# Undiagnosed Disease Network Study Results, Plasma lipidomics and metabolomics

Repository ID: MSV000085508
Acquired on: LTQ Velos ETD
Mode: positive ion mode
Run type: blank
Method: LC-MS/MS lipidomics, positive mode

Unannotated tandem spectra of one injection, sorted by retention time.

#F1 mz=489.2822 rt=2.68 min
Product m/z,Relative intensity
471.2076,10000
480.7899,8843
472.2186,6123
429.1348,4390
401.2255,2299
454.2980,2175
407.0884,1881
445.1546,1771
431.3893,1533
426.3837,1521

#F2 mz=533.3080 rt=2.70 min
Product m/z,Relative intensity
524.7985,10000
515.1908,9335
516.2559,8520
473.1728,5248
403.1748,3935
489.1660,2452
525.4702,2278
475.3477,2239
498.2786,2113
419.2991,1967

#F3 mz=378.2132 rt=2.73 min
Product m/z,Relative intensity
361.2216,10000
99.0307,6343
360.1888,6053
157.1436,3955
113.0335,3868
97.0641,3489
115.1351,3459
343.2447,2925
248.1370,2907
141.1036,2384

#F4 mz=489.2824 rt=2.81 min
Product m/z,Relative intensity
471.2345,10000
480.9170,8979
472.3326,5464
429.2794,2888
359.2725,2180
454.3673,1964
445.2336,1843
401.1890,1708
431.2457,1332
369.1759,1309

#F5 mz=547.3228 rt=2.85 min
Product m/z,Relative intensity
529.4985,10000
528.7518,7163
530.3425,6421
417.3419,4781
487.2851,3576
489.3727,3228
459.2322,2947
512.4080,2775
517.1865,2213
449.1269,1929

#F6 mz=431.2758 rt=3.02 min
Product m/z,Relative intensity
415.1986,10000
397.2131,1526
414.3373,1009
369.2410,762
387.2549,743
355.2845,495
113.0040,487
381.1663,440
123.1262,437
156.9947,435

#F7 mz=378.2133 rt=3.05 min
Product m/z,Relative intensity
361.1161,10000
360.2055,7656
99.0792,6650
157.0631,4668
115.0802,4036
343.2173,3374
113.1286,3235
97.0951,2886
141.1078,2549
101.1087,2515

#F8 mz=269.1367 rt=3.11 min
Product m/z,Relative intensity
251.1352,10000
233.1291,2472
209.0693,1702
223.1516,1675
123.1570,1310
181.0545,1020
169.1470,878
211.1591,850
191.2023,731
227.1266,671

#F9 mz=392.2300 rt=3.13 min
Product m/z,Relative intensity
375.3120,10000
374.3728,5806
357.2816,3923
99.0686,2783
113.0468,2764
157.1540,2189
329.1898,2142
115.0585,1833
97.0232,1815
373.3939,1533

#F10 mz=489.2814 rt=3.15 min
Product m/z,Relative intensity
471.3029,10000
472.2777,7290
480.7344,4385
454.3484,2390
401.2691,1935
412.3785,1392
429.2333,1268
359.2453,1262
443.3475,1026
431.3148,1025

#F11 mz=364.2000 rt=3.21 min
Product m/z,Relative intensity
346.2608,10000
347.1898,7662
99.0441,3929
157.1329,2868
115.1160,2804
301.2495,2371
345.2705,2340
304.1477,1985
329.2185,1683
113.0108,1644

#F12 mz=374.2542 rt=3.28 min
Product m/z,Relative intensity
357.0782,10000
146.0959,4302
86.0679,2627
339.1002,2202
113.0336,1482
297.1609,1366
329.2556,1069
311.1593,733
169.0481,644
328.1748,423
